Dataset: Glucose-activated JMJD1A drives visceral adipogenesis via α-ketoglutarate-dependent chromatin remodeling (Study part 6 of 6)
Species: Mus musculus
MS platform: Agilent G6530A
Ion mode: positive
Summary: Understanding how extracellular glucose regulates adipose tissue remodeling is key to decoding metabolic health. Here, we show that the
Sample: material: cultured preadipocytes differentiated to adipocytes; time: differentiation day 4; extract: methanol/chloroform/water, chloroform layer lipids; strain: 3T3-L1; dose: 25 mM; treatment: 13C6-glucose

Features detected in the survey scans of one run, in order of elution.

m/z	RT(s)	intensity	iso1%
768.551	601	9.0e2	62
1470.101	601	3.4e2	71
775.573	601	3.0e2	-
1512.101	601	2.8e2	-
1534.154	601	2.7e2	-
816.608	601	2.6e2	78
172.147	602	5.8e2	-
842.605	602	5.6e2	59
1530.130	603	6.0e2	82
1524.099	603	3.5e2	76
248.164	603	3.0e2	-
1554.141	603	4.2e2	124
1438.039	603	3.4e2	-
854.058	603	3.1e2	-
812.593	604	9.6e2	-
726.563	604	5.2e2	-
1469.082	604	4.2e2	-
116.107	604	3.5e2	-
814.600	604	3.4e2	-
187.128	605	6.8e2	-
842.617	605	6.2e2	-
366.372	605	6.2e2	-
1487.054	605	4.0e2	-
1480.094	605	3.7e2	-
102.126	605	2.8e2	-
556.484	605	2.5e2	-
1456.042	605	5.5e2	82
686.510	605	3.3e2	-
237.178	605	3.2e2	-
107.070	605	2.7e2	-
728.564	605	2.7e2	-
1486.082	606	5.6e2	70
1468.091	606	5.0e2	-
393.289	606	3.6e2	-
1481.058	606	3.4e2	-
114.107	606	3.1e2	-
557.488	607	5.4e2	54
155.108	607	2.8e2	-
1480.034	607	4.9e2	57
311.313	607	3.2e2	-
